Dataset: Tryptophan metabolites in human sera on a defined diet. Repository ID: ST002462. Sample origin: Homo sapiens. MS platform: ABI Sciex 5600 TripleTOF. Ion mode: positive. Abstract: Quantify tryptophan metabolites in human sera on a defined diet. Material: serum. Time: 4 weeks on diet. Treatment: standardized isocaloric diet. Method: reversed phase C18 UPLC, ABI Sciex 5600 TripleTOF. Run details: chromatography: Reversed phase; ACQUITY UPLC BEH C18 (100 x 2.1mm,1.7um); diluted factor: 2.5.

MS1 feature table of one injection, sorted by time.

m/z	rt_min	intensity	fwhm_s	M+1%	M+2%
194.102	0.62	3.4e1	21	-	-
82.020	0.65	7.3e2	12	-	-
112.016	0.65	5.0e2	9	-	-
182.981	0.65	2.0e2	9	-	-
188.197	0.65	1.2e2	14	-	-
219.922	0.65	1.1e2	9	-	-
159.164	0.65	6.7e1	14	-	-
84.087	0.69	7.0e2	12	-	-
275.924	0.69	5.2e2	14	-	-
133.111	0.69	2.5e2	12	-	-
371.359	0.69	7.2e1	23	-	-
215.148	0.69	5.9e1	16	-	-
313.073	0.73	6.3e2	16	15	-
492.946	0.73	4.3e2	9	-	-
287.105	0.73	3.6e2	14	-	-
409.974	0.73	3.5e2	9	-	-
239.117	0.73	2.2e2	14	-	-
245.076	0.73	2.0e2	14	-	-
297.203	0.73	1.4e2	14	-	-
225.937	0.73	1.1e2	25	-	-
256.990	0.73	1.0e2	9	-	-
271.009	0.73	9.1e1	11	-	-
165.081	0.73	7.4e1	28	-	-
114.076	0.77	6.6e2	14	-	-
335.166	0.77	6.1e2	21	-	-
181.116	0.77	6.9e1	18	-	-
336.057	0.81	7.0e2	14	-	-
421.324	0.81	2.1e2	14	-	-
393.345	0.81	1.9e2	14	-	-
268.059	0.81	1.2e2	14	-	-
356.103	0.81	1.2e2	11	-	-
296.979	0.81	9.0e1	9	-	-
216.039	0.81	7.7e1	9	-	-
208.080	0.81	4.3e1	9	-	-
233.129	0.81	3.6e1	16	-	-
449.067	0.85	4.1e2	14	-	-
243.957	0.85	2.8e2	11	-	-
201.065	0.85	1.1e2	14	-	-
198.095	0.85	3.6e1	23	-	-
244.952	0.88	7.4e2	11	-	-
447.949	0.88	7.2e2	9	-	-
413.318	0.88	6.8e2	23	36	-
395.087	0.88	5.9e2	14	-	-
197.122	0.88	5.6e2	14	15	-
462.920	0.88	5.6e2	11	-	-
380.948	0.88	4.9e2	11	-	-
394.922	0.88	3.4e2	9	-	-
361.824	0.88	3.2e2	11	-	-
235.084	0.88	3.0e2	14	-	-
472.050	0.88	2.8e2	14	-	-
381.070	0.88	2.8e2	11	-	-
350.075	0.88	2.5e2	14	-	-
259.094	0.88	2.5e2	14	-	-
343.066	0.88	2.2e2	14	-	-
404.052	0.88	2.2e2	14	-	-
389.328	0.88	2.0e2	16	-	-
158.483	0.88	1.9e2	14	-	-
91.988	0.88	1.6e2	14	-	-
396.921	0.88	1.3e2	11	-	-
371.076	0.88	1.3e2	9	-	-
90.703	0.88	1.3e2	11	-	-
215.078	0.88	8.9e1	11	-	-
213.099	0.88	8.5e1	18	-	-
92.988	0.88	7.2e1	11	-	-
102.063	0.96	7.0e2	7	-	-
138.067	0.96	4.9e2	14	-	-
125.032	0.96	4.2e2	11	-	-
182.098	0.96	4.2e2	16	-	-
177.105	0.96	3.8e2	14	-	-
207.120	0.96	1.5e2	16	-	-
364.045	0.96	9.9e1	12	-	-
145.064	1.00	5.2e2	12	-	-
229.074	1.00	1.3e2	12	-	-
200.066	1.04	6.4e2	12	-	-
97.037	1.04	4.9e2	12	-	-
85.035	1.04	4.3e2	12	-	-
211.129	1.04	3.3e2	14	-	-
127.050	1.04	3.0e2	12	-	-
204.108	1.04	2.5e2	7	-	-
152.083	1.04	7.4e1	14	-	-
148.111	1.08	5.8e2	9	-	-
129.067	1.08	2.3e2	7	-	-
99.052	1.08	1.7e2	11	-	-
158.977	1.11	7.0e2	11	-	-
96.969	1.11	6.8e2	9	-	-
130.978	1.11	6.6e2	7	-	-
68.016	1.11	5.8e2	9	-	-
181.074	1.11	3.9e2	16	-	-
112.965	1.11	3.5e2	9	-	-
89.947	1.11	2.7e2	7	-	-
142.062	1.11	2.6e2	18	-	-
117.946	1.11	2.6e2	7	-	-
188.114	1.11	1.9e2	11	-	-
163.059	1.11	1.4e2	23	-	-
241.182	1.15	7.3e2	16	-	-
102.064	1.15	6.4e2	11	-	-
56.053	1.15	4.8e2	11	-	-
114.066	1.15	2.0e2	18	-	-
220.209	1.19	1.8e2	18	-	-
148.111	1.23	7.0e2	11	-	-
171.097	1.23	4.9e2	9	-	-
226.102	1.23	4.7e2	11	-	-
95.056	1.23	4.3e2	11	-	-
121.076	1.23	3.0e2	7	-	-
353.357	1.23	2.1e2	18	-	-
292.137	1.23	2.1e2	9	-	-
297.296	1.23	1.9e2	14	-	-
157.079	1.23	1.4e2	14	-	-
172.079	1.23	8.5e1	14	-	-
247.990	1.27	1.2e2	14	-	-
233.139	1.27	7.2e1	12	-	-
311.058	1.31	3.1e2	7	-	-
128.080	1.31	2.5e2	16	-	-
173.110	1.31	2.4e2	18	-	-
192.979	1.31	2.1e2	9	-	-
175.009	1.31	2.0e2	9	-	-
128.998	1.31	1.8e2	7	-	-
258.993	1.31	1.7e2	12	-	-
156.084	1.31	1.4e2	7	-	-
113.070	1.31	1.2e2	18	-	-
174.094	1.31	9.9e1	9	-	-
189.977	1.31	9.0e1	9	-	-
279.194	1.31	7.1e1	21	-	-
111.090	1.31	6.2e1	14	-	-
98.992	1.34	3.3e2	9	-	-
128.046	1.34	2.6e2	16	-	-
55.013	1.34	1.5e2	21	-	-
174.967	1.34	1.1e2	12	-	-
221.178	1.34	8.6e1	14	-	-
96.052	1.38	1.4e2	16	-	-
239.263	1.38	1.3e2	23	-	-
200.096	1.38	1.3e2	28	-	-
141.110	1.38	9.7e1	9	-	-
135.130	1.38	7.8e1	14	-	-
126.102	1.38	3.8e1	21	-	-
70.070	1.42	6.6e1	18	-	-
225.283	1.46	6.1e2	53	20	-
291.104	1.46	6.0e2	25	-	-
154.100	1.46	3.1e2	16	-	-
341.135	1.46	2.6e2	18	-	-
146.095	1.46	2.6e2	18	-	-
371.361	1.46	2.6e2	11	-	-
99.125	1.46	1.6e2	11	-	-
157.113	1.46	1.6e2	11	-	-
198.143	1.46	1.4e2	9	-	-
169.116	1.46	1.4e2	25	-	-
182.137	1.46	1.2e2	14	-	-
179.128	1.46	1.1e2	9	-	-
368.352	1.46	1.1e2	9	-	-
168.080	1.46	1.0e2	11	-	-
172.152	1.46	9.1e1	16	-	-
355.109	1.46	9.0e1	21	-	-
369.363	1.46	8.5e1	25	-	-
145.116	1.46	8.0e1	23	-	-
161.112	1.46	7.9e1	34	-	-
139.053	1.46	7.4e1	14	-	-
114.077	1.46	7.1e1	14	-	-
156.116	1.46	6.4e1	9	-	-
146.951	1.46	6.2e1	14	-	-
372.150	1.46	5.7e1	14	-	-
210.146	1.46	5.2e1	11	-	-
105.078	1.46	4.5e1	34	-	-
93.077	1.46	4.2e1	14	-	-
465.506	1.54	3.2e2	11	-	-
381.324	1.54	2.6e2	9	-	-
466.507	1.54	2.1e2	48	-	-
235.197	1.54	1.8e2	18	-	-
392.335	1.54	1.8e2	16	-	-
153.071	1.54	1.7e2	11	-	-
141.083	1.54	1.7e2	18	-	-
219.127	1.54	1.4e2	21	-	-
159.059	1.54	1.4e2	25	-	-
130.085	1.54	1.2e2	21	-	-
307.078	1.54	1.2e2	25	-	-
165.109	1.54	1.1e2	23	-	-
131.130	1.54	1.1e2	23	-	-
122.109	1.54	9.4e1	21	-	-
163.128	1.54	8.3e1	41	-	-
314.185	1.54	8.3e1	14	-	-
263.943	1.54	8.2e1	25	-	-
230.128	1.54	7.7e1	14	-	-
232.139	1.54	7.1e1	32	-	-
171.127	1.54	6.1e1	21	-	-
137.110	1.54	4.5e1	14	-	-
84.051	1.57	5.4e2	11	-	-
231.109	1.57	1.7e2	11	-	-
284.131	1.57	1.6e2	21	-	-
162.092	1.57	9.9e1	23	-	-
143.120	1.57	5.6e1	25	-	-
171.166	1.57	4.7e1	18	-	-
121.040	1.57	4.2e1	21	-	-
69.015	1.57	3.4e1	28	-	-
181.046	1.61	7.0e2	7	-	-
353.362	1.61	4.9e2	21	-	-
371.146	1.61	4.3e2	9	-	-
152.071	1.61	3.5e2	9	-	-
170.099	1.61	3.2e2	11	-	-
101.031	1.61	3.0e2	9	-	-
281.957	1.61	2.5e2	14	-	-
223.088	1.61	2.2e2	30	-	-
158.098	1.61	2.2e2	18	-	-
183.122	1.61	2.0e2	16	-	-
109.075	1.61	1.6e2	18	-	-
155.195	1.61	1.5e2	18	-	-
236.203	1.61	1.5e2	21	-	-
83.056	1.61	1.0e2	21	-	-
150.091	1.61	9.1e1	14	-	-
216.148	1.61	7.3e1	14	-	-
226.110	1.65	2.1e2	9	-	-
219.131	1.65	1.7e2	23	-	-
203.031	1.65	1.4e2	9	-	-
160.150	1.65	1.2e2	16	-	-
198.099	1.65	7.3e1	14	-	-
190.093	1.65	3.6e1	18	-	-
138.063	1.69	1.5e2	14	-	-
153.106	1.69	4.4e1	39	-	-
73.070	1.69	4.0e1	25	-	-
136.053	1.73	2.1e2	11	-	-
262.044	1.73	1.8e2	9	-	-
201.073	1.73	1.2e2	14	-	-
339.217	1.73	1.2e2	12	-	-
176.109	1.73	9.1e1	34	-	-
128.119	1.73	4.7e1	30	-	-
342.135	1.73	3.3e1	16	-	-
87.051	1.77	1.8e2	16	-	-
295.191	1.77	1.6e2	16	-	-
154.065	1.77	1.4e2	18	-	-
141.105	1.77	7.2e1	37	-	-
75.049	1.77	6.3e1	90	-	-
103.048	1.77	5.5e1	34	-	-
178.106	1.77	4.5e1	16	-	-
78.784	1.77	3.8e1	21	-	-
290.194	1.80	5.0e2	16	-	-
384.350	1.80	2.5e2	18	-	-
234.118	1.80	2.4e2	46	19	-
369.396	1.80	2.2e2	11	-	-
383.340	1.80	2.0e2	14	-	-
281.082	1.80	1.9e2	23	-	-
141.178	1.80	1.8e2	30	-	-
226.286	1.80	1.6e2	21	-	-
271.292	1.80	1.6e2	18	-	-
395.381	1.80	1.5e2	23	-	-
113.143	1.80	1.5e2	23	-	-
257.278	1.80	1.3e2	7	-	-
167.124	1.80	1.2e2	34	-	-
270.308	1.80	1.2e2	18	-	-
167.052	1.80	1.2e2	18	-	-
166.105	1.80	1.1e2	28	-	-
159.062	1.80	1.0e2	23	-	-
247.079	1.80	9.8e1	11	-	-
126.034	1.80	9.3e1	11	-	-
173.148	1.80	7.9e1	37	-	-
135.094	1.80	7.8e1	18	-	-
368.350	1.80	6.5e1	37	-	-
206.140	1.80	5.8e1	16	-	-
169.141	1.80	5.8e1	14	-	-
182.142	1.80	5.6e1	32	-	-
112.050	1.80	5.5e1	23	-	-
97.073	1.80	5.4e1	9	-	-
157.981	1.80	5.2e1	11	-	-
201.096	1.80	4.8e1	23	-	-
203.993	1.84	1.9e2	16	-	-
132.078	1.84	1.4e2	57	-	-
391.333	1.88	6.2e2	11	-	-
100.084	1.88	4.3e2	11	-	-
140.106	1.88	3.9e2	55	-	-
219.199	1.88	3.7e2	64	-	-
173.098	1.88	3.6e2	14	-	-
465.504	1.88	3.5e2	14	-	-
149.107	1.88	2.9e2	60	-	-
215.149	1.88	2.9e2	7	-	-
160.113	1.88	2.7e2	16	-	-
220.206	1.88	2.6e2	14	-	-
124.053	1.88	2.4e2	16	-	-
192.052	1.88	2.4e2	18	-	-
239.116	1.88	2.3e2	11	-	-
297.293	1.88	2.2e2	25	-	-
201.978	1.88	2.1e2	41	-	-
142.099	1.88	2.1e2	11	-	-
159.130	1.88	2.1e2	14	-	-
354.365	1.88	2.1e2	23	-	-
313.181	1.88	1.9e2	62	-	-
372.152	1.88	1.8e2	18	-	-
171.099	1.88	1.8e2	11	-	-
358.244	1.88	1.7e2	30	-	-
355.156	1.88	1.7e2	37	-	-
279.192	1.88	1.7e2	23	-	-
186.132	1.88	1.6e2	11	-	-
194.139	1.88	1.6e2	53	-	-
239.265	1.88	1.6e2	28	-	-
158.035	1.88	1.5e2	25	-	-
146.041	1.88	1.5e2	34	-	-
367.346	1.88	1.4e2	39	-	-
149.951	1.88	1.4e2	9	-	-
135.057	1.88	1.3e2	14	-	-
173.979	1.88	1.3e2	25	-	-
297.116	1.88	1.3e2	11	-	-
369.360	1.88	1.3e2	32	-	-
176.946	1.88	1.3e2	28	-	-
104.079	1.88	1.2e2	28	-	-
108.053	1.88	1.2e2	51	-	-
194.106	1.88	1.1e2	14	-	-
147.081	1.88	1.1e2	11	-	-
163.092	1.88	9.0e1	34	-	-
97.109	1.88	8.9e1	21	-	-
123.128	1.88	8.9e1	25	-	-
137.109	1.88	8.8e1	14	-	-
255.264	1.88	8.8e1	23	-	-
79.060	1.88	8.5e1	14	-	-
186.170	1.88	7.6e1	25	-	-
139.053	1.88	7.1e1	46	-	-
134.085	1.88	7.0e1	18	-	-
131.097	1.88	6.9e1	32	-	-
142.064	1.88	6.0e1	34	-	-
190.128	1.88	5.5e1	11	-	-
109.913	1.88	5.0e1	34	-	-
181.142	1.88	4.9e1	23	-	-
77.044	1.88	4.8e1	23	-	-
133.942	1.92	4.0e2	37	-	-
150.944	1.92	2.6e2	32	-	-
110.070	1.92	2.5e2	60	-	-
271.126	1.92	1.7e2	12	-	-
279.126	1.92	1.7e2	78	-	-
126.067	1.92	1.6e2	18	-	-
107.915	1.92	1.5e2	25	-	-
146.095	1.92	1.2e2	23	-	-
270.311	1.92	1.2e2	18	-	-
202.129	1.92	1.1e2	34	-	-
85.108	1.92	7.7e1	37	-	-
121.112	1.92	6.6e1	51	-	-
160.078	1.92	6.6e1	14	-	-
268.134	1.92	6.5e1	16	-	-
199.060	1.92	5.8e1	46	-	-
335.067	1.92	5.7e1	11	-	-
150.066	1.92	4.5e1	16	-	-
148.947	1.96	5.2e2	53	-	-
135.939	1.96	2.4e2	28	-	-
119.097	1.96	1.4e2	9	-	-
148.111	1.96	1.1e2	25	-	-
163.127	1.96	1.0e2	48	-	-
168.082	1.96	9.9e1	28	-	-
146.953	1.96	9.1e1	18	-	-
170.136	1.96	8.6e1	25	-	-
143.095	1.96	8.6e1	83	-	-
285.859	1.96	8.3e1	11	-	-
90.910	1.96	7.9e1	28	-	-
180.086	1.96	7.5e1	39	-	-
158.170	1.96	7.4e1	48	-	-
137.936	1.96	6.1e1	39	-	-
175.056	1.96	6.1e1	32	-	-
143.127	1.96	6.0e1	16	-	-
199.192	1.96	5.8e1	30	-	-
233.183	2.03	4.8e2	7	-	-
367.195	2.03	4.7e2	11	-	-
131.942	2.03	3.4e2	32	-	-
383.344	2.03	1.5e2	23	-	-
349.333	2.03	1.4e2	16	-	-
170.099	2.03	1.3e2	16	-	-
392.335	2.03	1.2e2	30	-	-
174.094	2.03	1.2e2	11	-	-
111.127	2.03	9.3e1	21	-	-
183.131	2.03	9.2e1	9	-	-
177.076	2.03	9.0e1	11	-	-
101.068	2.03	8.9e1	55	-	-
257.276	2.03	8.7e1	39	-	-
185.173	2.03	8.3e1	16	-	-
179.100	2.03	8.2e1	25	-	-
464.490	2.03	5.8e1	28	-	-
127.051	2.07	3.3e2	60	-	-
167.074	2.07	2.5e2	14	-	-
145.047	2.07	1.9e2	11	-	-
166.916	2.07	8.8e1	16	-	-
162.075	2.11	4.8e2	11	-	-
146.075	2.11	3.0e2	14	-	-
94.073	2.11	2.8e2	11	-	-
143.048	2.11	2.1e2	16	-	-
293.892	2.11	1.6e2	21	-	-
126.981	2.11	1.5e2	28	-	-
129.066	2.11	1.5e2	23	-	-
224.096	2.11	1.4e2	23	-	-
127.160	2.11	1.1e2	71	-	-
182.101	2.11	1.1e2	25	-	-
201.073	2.11	1.1e2	11	-	-
115.097	2.11	1.1e2	44	-	-
117.066	2.11	7.8e1	23	-	-
146.950	2.11	7.8e1	14	-	-
109.074	2.11	6.3e1	30	-	-
186.977	2.15	3.1e2	21	-	-
203.074	2.15	2.1e2	18	-	-
111.054	2.15	1.7e2	14	-	-
185.005	2.15	1.1e2	11	-	-
180.123	2.15	9.9e1	11	-	-
152.085	2.15	6.4e1	21	-	-
213.146	2.15	5.0e1	21	-	-
81.039	2.15	4.3e1	48	-	-
84.087	2.15	3.8e1	30	-	-
141.972	2.19	3.5e2	21	-	-
144.079	2.19	3.4e2	9	-	-
189.028	2.19	3.3e2	11	-	-
241.280	2.19	2.9e2	67	-	-
